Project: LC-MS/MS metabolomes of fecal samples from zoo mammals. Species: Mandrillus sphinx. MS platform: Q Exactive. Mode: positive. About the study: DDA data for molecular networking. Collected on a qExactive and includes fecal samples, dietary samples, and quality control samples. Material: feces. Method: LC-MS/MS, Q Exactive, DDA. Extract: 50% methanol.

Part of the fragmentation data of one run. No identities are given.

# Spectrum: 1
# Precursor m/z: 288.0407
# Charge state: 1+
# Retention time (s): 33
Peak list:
(90.9766 999)
(247.0149 262)
(265.0254 247)
(106.9506 109)
(220.9347 73)
(219.0208 32)

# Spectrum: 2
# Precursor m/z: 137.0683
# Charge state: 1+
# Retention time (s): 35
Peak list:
(104.9924 999)
(137.0686 543)
(62.9819 484)
(88.9974 112)
(90.9478 36)
(119.0080 27)
(122.0533 25)
(81.0701 23)
(54.9530 20)

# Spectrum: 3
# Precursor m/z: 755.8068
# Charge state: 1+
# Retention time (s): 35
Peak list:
(112.8957 999)
(114.8931 477)
(96.9218 338)
(98.9189 129)
(232.8965 106)
(80.9478 100)
(320.7997 83)
(318.8037 78)
(302.8292 66)
(122.9247 62)
(106.9506 45)
(90.9768 44)
(248.8709 25)
(328.8306 25)
(260.8438 25)
(116.8910 24)
(312.8573 24)

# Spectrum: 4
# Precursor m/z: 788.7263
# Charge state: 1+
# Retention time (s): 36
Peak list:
(112.8957 999)
(114.8931 440)
(96.9218 268)
(98.9189 92)
(80.9479 85)
(116.8908 52)
(288.7682 46)
(232.8954 38)
(224.8651 37)
(318.8032 36)
(254.8228 33)
(272.7945 32)
(286.7722 32)
(304.7416 31)
(302.8274 31)
(256.8200 31)
(290.7658 30)
(304.8251 30)
(334.7769 30)

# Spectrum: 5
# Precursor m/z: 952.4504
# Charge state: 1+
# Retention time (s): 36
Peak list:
(112.8957 999)
(114.8931 506)
(96.9217 196)
(98.9191 87)
(288.7684 81)
(116.8908 42)
(286.7720 36)
(270.7979 35)
(318.8030 32)
(228.8126 25)
(938.6702 24)
(274.7917 24)
(508.9393 22)
(436.7171 22)
(272.7969 21)
(463.1295 21)

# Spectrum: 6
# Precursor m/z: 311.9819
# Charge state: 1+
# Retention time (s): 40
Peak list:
(164.9302 999)
(214.0056 246)
(213.0008 144)
(192.0239 82)

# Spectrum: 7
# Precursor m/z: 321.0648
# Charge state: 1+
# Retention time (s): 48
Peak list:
(229.0181 999)
(228.9804 895)
(246.9796 712)
(211.0079 173)
(199.0079 165)
(149.0123 93)
(154.9821 44)
(228.0218 41)
(172.9526 41)
(164.9845 39)
(223.0118 37)
(269.9973 36)
(172.9918 27)

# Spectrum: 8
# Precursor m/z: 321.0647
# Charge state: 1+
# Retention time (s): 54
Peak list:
(229.0183 999)
(228.9764 508)
(246.9789 473)
(211.0079 179)
(223.0115 134)
(241.0218 122)
(199.0079 106)
(222.0134 104)
(149.0116 77)
(221.0101 58)
(240.0237 40)
(172.9926 39)
(209.0600 21)

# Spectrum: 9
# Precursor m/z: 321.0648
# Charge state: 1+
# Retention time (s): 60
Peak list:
(229.0181 999)
(246.9787 553)
(228.9765 497)
(211.0078 174)
(199.0075 142)
(191.0225 136)
(202.0388 105)
(184.0282 95)
(149.0121 80)
(228.0218 76)
(246.0285 46)
(247.0300 45)
(154.9815 42)
(269.9959 41)
(172.9924 40)
(172.9528 21)
(131.0019 21)

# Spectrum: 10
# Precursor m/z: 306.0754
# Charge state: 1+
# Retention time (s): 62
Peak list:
(232.0394 999)
(188.0497 602)
(213.0021 319)
(270.0545 315)
(204.0448 186)
(176.0469 124)
(288.0650 96)
(214.0008 88)
(186.0340 80)
(177.0331 70)
(175.0449 68)
(258.0551 66)
(240.0448 65)
(177.0451 63)
(246.0554 38)
(260.0694 35)
(230.0601 33)
(159.1127 33)
(250.0500 32)
(242.0607 32)
(232.0033 31)
(188.0237 26)
(209.0603 25)
(200.0494 23)
(222.0582 22)
(231.0027 20)

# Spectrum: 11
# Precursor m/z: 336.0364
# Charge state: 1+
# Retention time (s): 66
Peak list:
(206.9949 999)
(217.0030 156)
(177.9924 106)
(230.0110 62)
(157.9899 53)
(164.9842 53)
(243.9903 45)
(208.0027 41)
(231.9902 40)
(218.0067 37)
(198.9926 35)
(213.9321 33)
(189.9922 23)
(163.9764 22)
(231.9430 21)

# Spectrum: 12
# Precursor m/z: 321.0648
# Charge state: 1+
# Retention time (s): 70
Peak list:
(229.0183 999)
(246.9788 497)
(228.9795 353)
(199.0078 144)
(211.0080 142)
(149.0121 73)
(228.0221 57)
(164.9842 45)
(191.0229 38)
(154.9820 22)
(167.0220 20)

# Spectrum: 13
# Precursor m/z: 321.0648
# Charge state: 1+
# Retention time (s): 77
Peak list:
(229.0183 999)
(246.9787 497)
(228.9727 349)
(211.0080 158)
(199.0078 150)
(149.0123 73)
(164.9849 50)
(247.0294 40)
(154.9822 24)
(172.9526 23)
(228.0226 22)
(191.0226 22)

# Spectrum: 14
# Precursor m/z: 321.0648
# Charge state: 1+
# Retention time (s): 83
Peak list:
(221.0105 999)
(229.0183 699)
(246.9792 232)
(228.9718 147)
(203.0005 120)
(211.0079 93)
(199.0080 92)
(164.9841 88)
(191.0225 56)
(221.0873 53)
(149.0121 36)
(228.0210 21)

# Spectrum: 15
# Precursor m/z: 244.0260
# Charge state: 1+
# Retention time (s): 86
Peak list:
(221.0106 999)
(202.9998 188)
(164.9845 105)
(244.0266 32)
(214.9405 31)
(202.9702 26)
(146.9739 25)
(158.9805 23)
(188.9246 22)

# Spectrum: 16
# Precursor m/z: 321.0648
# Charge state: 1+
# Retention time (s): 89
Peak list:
(229.0184 999)
(221.0106 928)
(246.9793 288)
(228.9755 236)
(199.0078 160)
(211.0084 138)
(221.0867 126)
(202.9995 116)
(164.9844 115)
(191.0229 94)
(202.0387 73)
(228.0209 36)
(184.0282 35)
(209.0327 31)
(221.0324 30)
(154.9818 29)
(247.0282 27)
(246.0276 26)
(172.9932 24)
(203.0777 23)
(149.0130 23)
(131.0022 22)
(244.0265 21)
(222.0130 21)
(159.1135 20)
(161.0283 20)

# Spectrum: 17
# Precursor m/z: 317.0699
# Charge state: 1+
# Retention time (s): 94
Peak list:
(243.0342 999)
(317.0709 558)
(237.0642 465)
(219.0539 464)
(187.0078 88)
(84.0808 83)
(163.0280 83)
(269.0499 48)
(199.0088 48)
(213.0246 46)
(229.0185 44)
(225.0235 38)
(129.1021 37)
(243.0095 37)
(157.1336 37)
(205.0385 36)
(149.0116 28)
(237.0858 28)
(211.0059 26)
(86.0968 26)
(242.0400 25)
(159.1162 24)
(168.9962 24)
(226.0678 23)
(131.0005 23)
(195.0122 21)
(71.0857 21)
(176.9355 21)
(269.1360 20)

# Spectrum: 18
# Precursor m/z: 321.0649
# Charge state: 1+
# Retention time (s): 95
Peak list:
(229.0185 999)
(246.9789 336)
(228.9708 179)
(211.0081 173)
(221.0110 130)
(199.0079 106)
(221.0865 60)
(190.9994 35)
(228.0223 27)
(172.9925 23)
(164.9844 22)
(154.9825 21)

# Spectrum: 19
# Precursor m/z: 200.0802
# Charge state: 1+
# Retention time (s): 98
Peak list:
(119.0359 999)
(200.0802 431)
(163.0622 226)
(128.0412 220)
(147.0490 80)
(74.0964 76)
(156.0543 71)
(184.0679 66)
(110.0303 58)
(128.9510 58)
(131.0018 43)
(176.9742 43)
(156.9836 39)
(154.1226 38)
(149.0121 33)
(112.0279 31)
(146.9621 26)
(112.9909 22)
(100.0755 21)

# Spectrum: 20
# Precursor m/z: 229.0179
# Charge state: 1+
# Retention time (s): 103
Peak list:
(183.0288 999)
(209.0598 382)
(199.0079 316)
(154.9817 186)
(229.0179 155)
(164.9845 135)
(211.0073 88)
(172.9923 81)
(180.9972 67)
(155.0294 58)
(173.0392 51)
(188.0003 45)
(205.9877 41)
(113.9637 37)
(142.9818 33)
(135.0231 31)
(168.9971 29)

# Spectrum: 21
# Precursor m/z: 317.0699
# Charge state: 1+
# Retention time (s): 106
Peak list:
(243.0341 999)
(317.0709 381)
(219.0538 206)
(237.0644 173)
(187.0078 116)
(269.0498 95)
(225.0236 88)
(157.1334 49)
(242.0381 44)
(213.0235 41)
(133.0610 35)
(168.9978 34)
(199.0078 33)
(86.0964 32)
(163.0276 29)
(211.0080 27)
(229.0183 27)
(235.0270 24)

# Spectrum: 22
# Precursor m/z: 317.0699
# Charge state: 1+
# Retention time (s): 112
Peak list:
(243.0341 999)
(317.0709 414)
(219.0539 167)
(237.0642 161)
(187.0080 99)
(225.0237 79)
(269.0497 75)
(157.1333 51)
(242.0378 46)
(133.0607 41)
(86.0963 35)
(235.0266 31)
(213.0235 28)
(168.9978 24)

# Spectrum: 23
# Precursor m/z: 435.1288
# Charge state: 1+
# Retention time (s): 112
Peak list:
(237.0644 999)
(255.0304 919)
(219.0538 916)
(399.1539 72)
(273.0408 56)
(235.0263 47)
(260.0810 47)
(223.0764 39)

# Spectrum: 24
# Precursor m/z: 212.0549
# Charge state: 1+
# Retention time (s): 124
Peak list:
(149.9404 999)
(131.9298 639)
(149.0122 237)
(131.0015 143)
(172.9564 80)
(112.9909 41)
(141.0007 40)
(167.0225 39)
(167.9519 37)
(90.9035 33)
(185.0636 24)
(158.0271 21)
(195.0767 20)

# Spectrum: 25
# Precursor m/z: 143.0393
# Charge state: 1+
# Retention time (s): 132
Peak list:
(120.0236 999)
(97.0075 131)
(97.0648 69)
(102.0130 68)
(95.0339 49)
(125.0598 48)
(102.0216 48)
(123.0472 40)
(78.9970 37)
(118.9677 34)
(83.0491 32)
(104.0393 28)
(84.0153 27)
(88.0230 26)
(84.9598 25)
(111.0089 24)
(55.0546 24)
(79.0178 23)
(97.1011 23)
(98.0601 23)
(60.9579 23)
(103.0227 21)

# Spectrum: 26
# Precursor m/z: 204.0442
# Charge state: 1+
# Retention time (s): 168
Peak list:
(163.0179 999)
(181.0285 377)
(145.0074 351)
(121.9578 82)
(151.0181 74)
(133.0073 48)
(81.0005 43)
(124.1120 26)
(162.0312 23)
(97.0074 22)
(186.0339 20)

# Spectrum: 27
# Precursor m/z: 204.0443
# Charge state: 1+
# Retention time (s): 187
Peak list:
(163.0179 999)
(181.0286 418)
(145.0075 317)
(121.9578 122)
(151.0182 94)
(133.0076 42)
(81.0006 33)
(186.0340 28)
(204.0444 27)
(97.0075 27)
(139.9818 26)
(169.0405 22)
(162.0307 22)
(124.1120 21)
(139.9684 20)

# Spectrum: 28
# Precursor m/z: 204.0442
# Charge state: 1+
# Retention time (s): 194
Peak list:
(163.0179 999)
(181.0285 374)
(145.0075 331)
(136.0617 133)
(121.9578 110)
(151.0181 92)
(133.0076 46)
(139.9819 38)
(148.0618 33)
(81.0004 29)
(186.0340 28)
(162.0313 23)
(97.0076 23)
(125.0023 21)

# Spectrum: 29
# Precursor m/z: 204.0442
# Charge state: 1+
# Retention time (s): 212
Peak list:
(163.0179 999)
(181.0286 437)
(145.0076 348)
(121.9578 141)
(151.0182 82)
(133.0076 45)
(139.9821 36)
(162.0311 29)
(186.0339 25)
(97.0077 25)
(81.0004 23)
(139.9682 23)

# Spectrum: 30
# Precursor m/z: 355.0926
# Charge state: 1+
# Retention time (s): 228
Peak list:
(107.0489 999)
(249.0429 895)
(126.0913 840)
(267.0543 831)
(86.0964 772)
(337.1965 682)
(95.0857 632)
(237.1586 611)
(166.0860 609)
(133.1015 598)
(184.0970 592)
(308.9011 590)
(135.1168 551)
(121.1009 539)
(283.9272 536)
(83.0854 508)
(148.9279 467)
(233.9973 457)
(112.0758 449)
(61.9025 370)

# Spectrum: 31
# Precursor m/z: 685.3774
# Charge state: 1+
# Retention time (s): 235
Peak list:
(468.2486 999)
(344.1727 675)
(343.1652 264)
(593.3335 205)
(301.1540 192)
(329.1482 69)
(180.1017 27)
(355.0837 22)
(469.2565 21)

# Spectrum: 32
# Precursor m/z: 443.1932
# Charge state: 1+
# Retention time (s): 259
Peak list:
(259.0851 999)
(277.0956 550)
(241.0744 143)
(443.1940 87)
(282.1009 66)
(300.1132 23)

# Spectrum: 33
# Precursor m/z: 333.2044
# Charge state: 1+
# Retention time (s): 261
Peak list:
(269.1896 999)
(315.1949 839)
(333.2087 649)
(251.1791 474)
(259.0853 449)
(287.2001 415)
(147.1167 401)
(121.1011 319)
(277.0954 315)
(107.0855 279)
(147.0803 228)
(145.1013 209)
(297.1838 194)
(159.1172 190)
(163.1120 183)
(95.0855 179)
(119.0854 175)
(133.1009 173)
(175.1116 163)
(181.1222 160)
(123.0801 154)
(187.1483 150)
(261.1474 146)
(211.1476 120)
(149.0963 116)
(229.1579 115)
(137.0962 113)
(161.0964 110)
(209.1327 105)
(109.1013 103)
(135.0806 103)
(241.1949 102)
(133.0650 97)
(131.0857 93)
(123.1165 92)
(227.1793 91)

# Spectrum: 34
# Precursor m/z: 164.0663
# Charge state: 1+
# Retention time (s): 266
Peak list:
(100.0243 999)
(118.0349 313)
(115.0866 262)
(82.0138 187)
(149.0122 136)
(123.0401 120)
(121.9579 88)
(105.0335 76)
(131.0016 66)
(141.0506 55)
(123.9549 51)
(132.0492 31)
(56.9651 24)
(136.0760 23)

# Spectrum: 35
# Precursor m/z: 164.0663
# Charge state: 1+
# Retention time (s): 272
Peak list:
(100.0242 999)
(118.0348 307)
(115.0866 197)
(82.0137 190)
(123.0402 137)
(149.0121 103)
(121.9579 92)
(105.0334 67)
(123.9547 62)
(141.0506 47)
(131.0017 39)
(132.0494 27)

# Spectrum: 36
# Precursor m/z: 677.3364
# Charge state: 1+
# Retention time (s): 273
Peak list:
(324.1073 999)
(126.0913 735)
(416.2179 237)
(306.0977 161)
(409.1601 76)
(391.1474 75)
(278.1386 70)
(210.1125 60)
(194.1173 60)
(331.1286 58)
(261.1227 57)
(349.1380 57)
(214.1072 56)
(264.0868 51)
(399.1898 50)
(516.2319 50)
(218.0462 49)
(246.0744 47)
(305.1484 46)
(238.1056 45)
(373.1351 44)
(262.1065 41)
(55.0546 40)
(320.1607 38)
(83.0856 38)
(282.0959 37)
(291.1355 36)
(388.1837 35)
(530.2581 35)
(199.8130 35)
(211.1432 35)
(197.9456 33)
(124.0756 32)
(111.8918 29)

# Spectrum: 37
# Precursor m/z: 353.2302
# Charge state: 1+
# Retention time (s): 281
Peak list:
(299.2000 999)
(353.2349 763)
(317.2107 744)
(109.1012 566)
(281.1893 528)
(289.2158 477)
(95.0855 452)
(191.1064 372)
(335.2200 354)
(271.2050 323)
(165.0911 286)
(179.1064 281)
(217.0492 258)
(189.0916 234)
(137.0957 223)
(163.1113 209)
(107.0854 208)
(81.0697 207)
(159.1169 198)
(133.1011 197)
(173.1324 196)
(219.1372 181)
(151.1117 178)
(149.0962 177)
(189.1276 159)
(253.1948 157)
(177.1272 155)
(145.1012 154)
(135.1166 152)
(123.1169 150)
(175.1116 149)
(197.1328 144)
(175.1485 143)
(119.0853 141)
(147.1166 140)
(121.1013 137)

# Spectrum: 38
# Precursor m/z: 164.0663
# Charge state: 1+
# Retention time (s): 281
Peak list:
(100.0242 999)
(118.0348 331)
(82.0137 188)
(115.0865 175)
(123.0402 132)
(149.0120 94)
(121.9579 89)
(105.0334 82)
(141.0507 59)
(123.9546 52)
(131.0014 29)
(132.0494 27)

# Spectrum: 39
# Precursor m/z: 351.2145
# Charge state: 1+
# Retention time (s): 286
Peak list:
(351.2139 999)
(333.2067 174)
(287.2005 158)
(107.0858 113)
(95.0853 109)
(133.1011 101)
(269.1900 101)
(277.1792 95)
(182.1170 91)
(315.1936 89)
(147.1167 87)
(159.1168 84)
(109.1008 80)
(173.1326 77)
(101.0597 76)
(305.2101 73)
(105.0694 73)
(149.0955 66)
(121.1012 64)
(189.1277 63)
(119.0852 62)
(161.1327 57)
(297.1841 56)
(81.0699 40)
(99.0439 38)
(123.0808 34)
(227.1423 34)
(241.1947 33)
(93.0698 33)
(123.1171 32)
(163.1114 32)
(135.1163 32)
(251.1791 30)
(141.0911 28)
(145.1010 28)
(213.1636 27)

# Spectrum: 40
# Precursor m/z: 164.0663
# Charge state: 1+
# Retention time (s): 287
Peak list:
(100.0243 999)
(118.0349 318)
(115.0866 220)
(82.0137 179)
(123.0402 139)
(149.0121 101)
(105.0335 87)
(121.9578 75)
(123.9547 61)
(141.0506 50)
(131.0014 43)
(132.0492 29)
